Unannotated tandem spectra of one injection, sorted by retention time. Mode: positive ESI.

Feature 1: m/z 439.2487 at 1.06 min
(119.084) 0.45
(205.156) 0.11
(223.168) 0.10
(261.112) 0.12
(299.230) 0.14
(315.138) 0.18
(341.273) 0.13
(341.284) 0.13
(359.287) 0.19
(365.286) 0.21
(372.307) 0.16
(373.309) 0.38
(383.298) 0.68
(383.340) 0.14
(386.317) 0.12
(401.312) 0.28
(419.312) 1.00
(419.337) 0.14
(422.345) 0.34
(436.162) 0.89
(436.346) 0.72
(437.194) 0.17

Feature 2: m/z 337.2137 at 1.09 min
(59.062) 0.11
(59.076) 0.02
(133.063) 0.13
(159.115) 0.03
(187.112) 0.03
(291.153) 0.03
(299.235) 0.03
(299.255) 0.03
(321.190) 0.04
(321.241) 1.00
(321.266) 0.02
(337.216) 0.20

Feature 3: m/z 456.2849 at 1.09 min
(59.062) 0.17
(59.067) 0.03
(59.070) 0.08
(88.112) 0.26
(119.087) 0.13
(133.066) 0.08
(156.137) 0.45
(159.120) 0.07
(176.050) 0.03
(220.149) 0.02
(263.125) 0.05
(321.218) 0.10
(321.241) 0.79
(337.128) 0.16
(337.212) 0.50
(337.230) 0.17
(397.189) 0.04
(411.184) 0.07
(456.281) 1.00

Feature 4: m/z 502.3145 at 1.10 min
(88.112) 0.03
(124.999) 0.02
(184.073) 0.46
(311.261) 0.03
(468.310) 0.02
(476.313) 0.10
(494.325) 1.00
(502.318) 0.04

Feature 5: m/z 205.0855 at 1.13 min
(130.062) 0.05
(140.060) 0.02
(149.023) 0.03
(152.061) 0.02
(154.064) 0.05
(166.066) 0.05
(167.072) 0.50
(168.080) 0.18
(182.095) 0.70
(198.126) 1.00
(198.186) 0.02

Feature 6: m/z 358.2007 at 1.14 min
(123.119) 0.03
(149.021) 0.08
(173.131) 0.14
(191.082) 0.02
(207.133) 0.04
(209.085) 0.02
(219.050) 0.05
(256.263) 0.21
(274.271) 0.04
(274.288) 0.03
(274.975) 0.06
(279.157) 0.21
(283.260) 0.04
(292.983) 0.22
(301.217) 0.06
(314.172) 0.06
(318.245) 0.08
(318.300) 1.00
(340.167) 0.03
(341.092) 0.36
(358.201) 0.13

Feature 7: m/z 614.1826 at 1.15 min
(146.981) 0.04
(184.073) 0.02
(361.274) 0.04
(383.256) 0.08
(507.248) 0.38
(520.339) 0.14
(566.321) 1.00
(614.184) 0.12

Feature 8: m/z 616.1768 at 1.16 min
(383.253) 0.01
(498.153) 0.01
(507.246) 0.05
(520.339) 0.02
(543.145) 0.01
(555.171) 0.01
(557.163) 0.11
(566.320) 0.14
(614.180) 0.05
(616.176) 1.00

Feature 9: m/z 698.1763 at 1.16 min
(498.146) 0.03
(557.162) 0.21
(566.319) 0.05
(614.184) 0.03
(616.176) 1.00
(656.168) 0.12
(676.230) 0.05
(698.179) 0.07

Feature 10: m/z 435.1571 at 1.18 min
(133.063) 0.04
(135.079) 0.06
(144.093) 0.07
(157.109) 0.04
(173.095) 0.06
(199.071) 0.09
(199.115) 0.09
(207.102) 0.18
(208.103) 0.05
(209.103) 0.07
(263.130) 0.18
(263.155) 0.07
(265.136) 0.07
(292.985) 0.05
(299.157) 0.19
(340.257) 0.04
(397.198) 1.00
(399.206) 0.31
(399.252) 0.42
(399.292) 0.07
(399.328) 0.47
(435.156) 0.54

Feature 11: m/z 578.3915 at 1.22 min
(184.072) 0.44
(385.273) 0.24
(477.214) 0.03
(482.323) 0.06
(491.274) 0.07
(508.278) 0.02
(520.339) 1.00
(526.292) 0.23
(526.346) 0.07
(550.292) 0.04
(550.347) 0.16
(566.325) 0.03
(578.394) 0.18

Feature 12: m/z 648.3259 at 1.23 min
(314.063) 0.04
(343.191) 0.10
(361.202) 0.05
(463.188) 0.04
(467.178) 0.03
(485.197) 0.06
(507.252) 0.11
(520.338) 0.04
(523.213) 0.07
(526.260) 0.13
(526.310) 0.03
(544.339) 0.25
(547.225) 0.09
(566.324) 0.24
(578.381) 0.03
(582.288) 0.39
(588.300) 0.02
(606.295) 0.32
(642.307) 1.00
(642.349) 0.03
(642.483) 0.02
(648.319) 0.20

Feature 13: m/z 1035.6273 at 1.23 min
(343.193) 0.12
(463.183) 0.03
(483.241) 0.06
(485.207) 0.06
(507.246) 0.16
(516.311) 0.07
(523.213) 0.05
(526.254) 0.06
(526.271) 0.03
(526.328) 0.03
(542.324) 0.15
(544.335) 0.17
(550.333) 0.02
(566.322) 0.28
(582.289) 0.29
(602.328) 0.03
(602.395) 0.03
(606.296) 0.27
(642.304) 0.77
(648.317) 0.21
(942.400) 0.03
(1035.637) 1.00

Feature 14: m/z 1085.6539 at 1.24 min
(184.073) 0.03
(520.338) 0.11
(542.321) 0.08
(544.338) 0.13
(566.321) 0.08
(1061.651) 0.02
(1063.671) 0.99
(1085.654) 1.00

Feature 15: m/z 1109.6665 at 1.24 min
(483.249) 0.01
(507.247) 0.03
(542.321) 0.04
(566.321) 0.14
(590.317) 0.01
(1063.667) 0.10
(1085.652) 0.38
(1086.651) 0.02
(1109.653) 1.00

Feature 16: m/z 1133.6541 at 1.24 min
(507.247) 0.06
(542.323) 0.02
(566.322) 0.24
(590.321) 0.06
(1085.650) 0.14
(1109.486) 0.03
(1109.653) 1.00
(1110.657) 0.05
(1133.653) 0.57

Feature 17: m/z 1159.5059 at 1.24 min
(507.247) 0.02
(566.321) 0.07
(590.318) 0.05
(616.175) 0.03
(1063.659) 0.02
(1085.656) 0.03
(1109.507) 0.01
(1109.651) 0.25
(1110.674) 0.01
(1133.510) 0.03
(1133.649) 0.51
(1134.653) 0.03
(1159.509) 1.00

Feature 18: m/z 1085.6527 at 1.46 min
(483.245) 0.03
(507.246) 0.02
(518.320) 0.02
(542.319) 0.18
(566.320) 0.09
(1061.652) 0.57
(1085.653) 1.00

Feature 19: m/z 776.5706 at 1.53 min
(133.085) 0.04
(177.111) 0.04
(547.332) 0.14
(591.358) 0.10
(644.492) 0.05
(732.545) 1.00
(776.572) 0.90

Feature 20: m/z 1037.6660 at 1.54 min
(459.248) 0.02
(483.248) 0.02
(496.335) 0.01
(518.320) 0.10
(519.326) 0.01
(542.321) 0.09
(547.335) 0.01
(566.315) 0.01
(591.359) 0.03
(732.547) 0.06
(759.544) 0.01
(776.572) 0.22
(1013.655) 0.02
(1034.319) 0.01
(1037.653) 1.00

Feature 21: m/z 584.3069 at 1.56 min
(184.073) 0.14
(478.328) 0.07
(496.338) 1.00
(497.342) 0.12
(498.344) 0.03
(525.237) 0.04
(554.392) 0.06
(584.311) 0.19

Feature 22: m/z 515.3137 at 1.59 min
(104.107) 0.07
(124.999) 0.14
(184.073) 1.00
(313.272) 0.16
(419.253) 0.03
(478.327) 0.23
(496.338) 0.11
(515.313) 0.04

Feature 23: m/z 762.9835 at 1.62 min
(104.108) 0.13
(478.330) 0.09
(496.340) 0.06
(510.356) 0.02
(515.315) 0.27
(515.815) 0.09
(526.308) 0.04
(534.293) 0.05
(577.374) 0.05
(621.399) 1.00
(762.982) 0.83

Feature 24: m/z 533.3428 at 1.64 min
(133.086) 0.02
(177.112) 0.02
(327.202) 0.27
(478.330) 0.02
(495.387) 0.05
(512.415) 0.54
(533.344) 1.00

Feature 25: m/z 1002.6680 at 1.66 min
(496.340) 0.20
(497.342) 0.16
(498.347) 0.08
(518.322) 0.07
(991.672) 0.42
(992.676) 0.10
(993.679) 1.00
(1002.667) 0.09

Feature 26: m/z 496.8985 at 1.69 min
(86.098) 0.05
(104.108) 0.21
(105.111) 0.03
(125.000) 0.08
(184.073) 1.00
(185.076) 0.14
(258.110) 0.02
(313.274) 0.04
(314.278) 0.03
(478.330) 0.19
(479.334) 0.20

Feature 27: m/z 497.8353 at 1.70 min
(86.097) 0.04
(104.108) 0.19
(105.111) 0.06
(125.000) 0.08
(184.074) 1.00
(185.076) 0.29
(186.078) 0.07
(314.278) 0.04
(479.333) 0.26
(480.336) 0.12
(495.756) 0.02

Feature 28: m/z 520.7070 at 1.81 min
(104.108) 0.14
(124.999) 0.04
(133.085) 0.06
(177.112) 0.06
(184.073) 0.75
(195.122) 0.08
(239.149) 1.00
(337.273) 0.02
(363.309) 0.11
(380.338) 0.07
(407.337) 0.59
(424.323) 0.03
(424.363) 0.80
(460.253) 0.03
(461.252) 0.08
(478.319) 0.02
(485.269) 0.02
(496.340) 0.03
(502.328) 0.20
(504.345) 0.03
(518.313) 0.04
(518.699) 0.04

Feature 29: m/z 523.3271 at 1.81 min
(86.098) 0.04
(104.108) 0.24
(105.111) 0.07
(125.000) 0.06
(184.073) 1.00
(185.076) 0.33
(258.111) 0.03
(340.293) 0.06
(446.274) 0.03
(505.349) 0.61
(520.339) 0.05
(521.689) 0.07

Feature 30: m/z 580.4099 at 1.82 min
(184.072) 0.11
(501.238) 0.07
(504.345) 0.06
(522.357) 1.00
(560.311) 0.33
(580.408) 0.09

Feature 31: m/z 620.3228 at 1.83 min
(104.107) 0.02
(184.073) 0.18
(501.235) 0.05
(504.280) 0.03
(504.345) 0.09
(522.354) 1.00
(560.308) 0.18
(580.409) 0.06
(620.322) 0.40

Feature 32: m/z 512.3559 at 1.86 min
(125.000) 0.03
(133.085) 0.02
(184.073) 0.84
(185.076) 0.13
(186.078) 0.09
(327.201) 0.07
(492.345) 0.08
(494.351) 0.04
(495.395) 0.03
(510.356) 1.00
(512.363) 0.74

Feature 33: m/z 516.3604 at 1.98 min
(184.073) 0.07
(283.175) 0.14
(327.290) 0.03
(413.266) 0.03
(457.291) 0.22
(465.378) 0.04
(482.360) 1.00
(482.402) 0.18
(516.362) 0.62

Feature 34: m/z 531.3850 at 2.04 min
(119.085) 0.01
(125.000) 0.01
(184.073) 0.12
(327.289) 0.01
(492.346) 0.03
(510.355) 0.11
(529.694) 0.01
(531.387) 1.00

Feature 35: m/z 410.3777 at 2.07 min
(59.063) 0.61
(147.077) 0.02
(147.117) 0.04
(149.019) 0.02
(151.030) 0.02
(211.050) 0.02
(297.124) 0.03
(319.302) 0.02
(336.298) 0.14
(336.326) 0.04
(353.187) 1.00
(353.325) 0.31
(369.210) 0.11
(393.261) 0.03
(393.323) 0.03
(410.374) 0.80

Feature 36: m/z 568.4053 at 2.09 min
(184.072) 0.11
(487.360) 1.00
(492.346) 0.04
(510.355) 0.62
(568.407) 0.06

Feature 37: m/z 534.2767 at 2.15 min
(184.074) 0.02
(244.997) 0.04
(321.029) 0.09
(323.032) 0.02
(377.091) 0.24
(378.096) 0.05
(379.099) 0.07
(433.155) 1.00
(434.158) 0.02
(435.162) 0.05
(478.215) 0.03
(489.217) 0.11
(491.222) 0.07
(508.376) 0.51
(534.276) 0.60

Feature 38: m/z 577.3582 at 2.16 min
(88.113) 0.04
(119.085) 0.38
(120.089) 0.14
(133.064) 0.08
(134.067) 0.03
(263.128) 0.11
(264.131) 0.07
(307.117) 0.03
(308.122) 0.03
(397.201) 0.06
(398.204) 0.11
(411.179) 0.03
(412.184) 0.05
(531.273) 0.16
(532.278) 1.00
(569.231) 0.32

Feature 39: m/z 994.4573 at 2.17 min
(377.092) 0.18
(433.155) 0.35
(489.217) 0.99
(506.243) 0.38
(531.279) 0.03
(532.275) 0.03
(577.337) 0.04
(618.182) 0.12
(618.379) 1.00
(865.299) 0.09
(921.366) 0.09
(977.428) 0.10
(994.454) 0.38

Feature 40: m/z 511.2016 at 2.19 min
(104.107) 0.01
(124.999) 0.01
(184.073) 0.16
(185.075) 0.02
(327.294) 0.01
(443.335) 0.12
(455.136) 0.30
(473.149) 0.02
(492.345) 0.04
(493.348) 0.02
(508.740) 0.01
(511.199) 1.00

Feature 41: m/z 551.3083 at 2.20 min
(119.084) 0.17
(120.089) 0.11
(121.092) 0.03
(133.064) 0.03
(184.073) 0.21
(295.193) 0.03
(313.203) 0.10
(331.217) 0.09
(434.155) 0.04
(435.161) 0.11
(457.171) 0.04
(472.301) 0.03
(511.203) 0.07
(513.243) 0.03
(518.355) 0.06
(531.273) 0.54
(531.373) 0.12
(533.293) 0.05
(534.283) 0.49
(536.277) 0.03
(536.371) 1.00
(551.315) 0.11

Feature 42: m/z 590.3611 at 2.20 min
(59.062) 0.10
(419.185) 0.03
(553.257) 1.00

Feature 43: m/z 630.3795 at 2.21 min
(100.112) 0.02
(119.085) 0.04
(531.273) 0.08
(553.256) 0.55
(590.334) 1.00
(630.379) 0.31

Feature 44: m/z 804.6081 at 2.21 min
(104.110) 0.01
(133.086) 0.04
(177.110) 0.03
(221.137) 0.02
(263.128) 0.02
(397.197) 0.02
(397.213) 0.02
(416.257) 0.02
(417.251) 0.02
(531.273) 0.11
(546.354) 0.02
(547.356) 0.03
(548.359) 0.05
(553.258) 0.37
(590.330) 0.69
(591.364) 0.06
(630.329) 0.03
(630.378) 0.38
(630.506) 0.16
(804.600) 1.00

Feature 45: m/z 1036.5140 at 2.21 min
(119.084) 0.05
(263.128) 0.03
(397.203) 0.05
(411.178) 0.03
(531.275) 1.00
(532.274) 0.04
(546.349) 0.05
(547.272) 0.04
(547.352) 0.09
(548.270) 0.04
(548.298) 0.53
(548.360) 0.04
(553.253) 0.10
(590.331) 0.21
(591.360) 0.06
(630.376) 0.14
(804.606) 0.56
(1036.509) 0.38

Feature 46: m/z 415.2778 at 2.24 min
(295.194) 0.02
(313.206) 0.12
(331.216) 0.18
(355.219) 0.03
(373.227) 0.04
(399.309) 1.00
(415.282) 0.14

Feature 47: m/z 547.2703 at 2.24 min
(59.062) 0.04
(86.097) 0.03
(124.999) 0.06
(146.981) 0.26
(147.985) 0.02
(184.073) 0.99
(341.304) 0.10
(342.308) 0.29
(487.280) 0.17
(488.284) 1.00
(506.362) 0.06
(524.371) 0.30
(545.604) 0.02
(547.268) 0.18

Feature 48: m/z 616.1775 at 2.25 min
(146.981) 0.06
(341.305) 0.04
(342.310) 0.15
(487.279) 0.09
(488.282) 0.44
(547.278) 0.05
(547.357) 1.00
(557.163) 0.10
(616.178) 0.96

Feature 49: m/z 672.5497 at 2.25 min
(89.060) 0.08
(133.085) 0.24
(177.111) 0.13
(221.137) 0.04
(265.163) 0.03
(314.206) 0.03
(342.310) 0.03
(415.254) 0.04
(459.280) 0.88
(488.283) 0.11
(489.356) 0.08
(498.152) 0.04
(547.355) 0.31
(552.438) 0.10
(557.165) 0.20
(612.456) 0.02
(613.349) 0.13
(616.176) 1.00
(655.500) 0.08

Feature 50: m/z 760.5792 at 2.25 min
(133.085) 0.04
(177.111) 0.04
(459.278) 0.05
(503.307) 0.18
(547.331) 0.06
(672.420) 0.03
(672.526) 0.21
(716.552) 1.00
(760.578) 0.51

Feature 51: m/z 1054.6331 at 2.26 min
(184.072) 0.10
(503.306) 0.05
(524.371) 1.00
(546.350) 0.02
(547.338) 0.06
(672.527) 0.07
(716.550) 0.36
(760.578) 0.37
(1054.641) 0.18

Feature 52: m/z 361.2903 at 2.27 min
(63.044) 0.01
(104.991) 0.01
(163.075) 0.04
(164.077) 0.05
(274.171) 0.01
(274.227) 0.02
(274.272) 0.11
(287.256) 0.02
(301.211) 0.38
(361.293) 1.00

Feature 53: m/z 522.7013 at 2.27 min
(60.082) 0.02
(86.096) 0.03
(104.107) 0.11
(125.000) 0.07
(184.073) 1.00
(185.074) 0.02
(287.250) 0.03
(301.211) 0.19
(339.291) 0.05
(361.293) 0.77
(504.345) 0.32
(505.354) 0.05
(520.708) 0.03

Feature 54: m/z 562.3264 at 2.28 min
(146.982) 0.09
(162.955) 0.03
(341.305) 0.37
(487.280) 0.60
(503.254) 0.17
(546.354) 1.00
(562.327) 0.69

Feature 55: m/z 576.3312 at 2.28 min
(88.114) 0.01
(119.085) 0.33
(133.064) 0.10
(162.955) 0.02
(235.148) 0.02
(263.128) 0.10
(285.284) 0.01
(307.116) 0.04
(341.305) 0.08
(397.202) 0.10
(411.178) 0.03
(487.281) 0.24
(503.254) 0.22
(531.275) 0.53
(546.353) 0.44
(562.328) 0.66
(576.330) 1.00

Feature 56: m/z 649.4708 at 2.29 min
(133.085) 0.03
(177.111) 0.03
(337.205) 0.06
(393.234) 0.03
(415.254) 0.28
(546.352) 0.02
(589.327) 0.06
(589.427) 0.04
(611.472) 0.03
(628.499) 1.00

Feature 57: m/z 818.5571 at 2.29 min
(319.193) 0.01
(337.206) 0.04
(393.233) 0.02
(415.254) 0.01
(477.230) 0.02
(506.290) 0.01
(546.355) 0.01
(562.314) 0.02
(628.503) 0.11
(649.429) 0.49
(709.479) 0.01
(818.557) 1.00

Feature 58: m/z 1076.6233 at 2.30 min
(487.282) 0.06
(546.354) 1.00
(562.321) 0.03
(628.504) 0.04
(649.423) 0.11
(818.559) 0.87
(820.566) 0.02
(1076.622) 0.36

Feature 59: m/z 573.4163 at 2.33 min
(119.086) 0.04
(133.065) 0.04
(146.980) 0.03
(184.076) 0.04
(263.127) 0.10
(307.119) 0.03
(343.314) 0.05
(397.198) 0.09
(411.179) 0.05
(471.194) 0.05
(488.283) 0.08
(489.286) 0.35
(514.294) 0.04
(527.374) 0.02
(531.274) 1.00
(547.360) 0.04
(548.296) 0.12
(548.360) 0.90
(573.412) 0.04

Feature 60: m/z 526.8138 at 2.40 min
(86.097) 0.03
(104.107) 0.10
(105.111) 0.04
(125.000) 0.11
(184.074) 1.00
(185.076) 0.21
(186.078) 0.16
(258.110) 0.02
(341.306) 0.08
(447.289) 0.03
(506.362) 0.14
(508.367) 0.23
(509.371) 0.04
(524.371) 0.14
(524.698) 0.02

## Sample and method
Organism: Mus musculus
Preparation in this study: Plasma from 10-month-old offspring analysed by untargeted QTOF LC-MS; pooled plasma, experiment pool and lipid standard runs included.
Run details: time: 10 months; material: plasma; treatment: maternal Mediterranean high-fat diet, no BPA
Study: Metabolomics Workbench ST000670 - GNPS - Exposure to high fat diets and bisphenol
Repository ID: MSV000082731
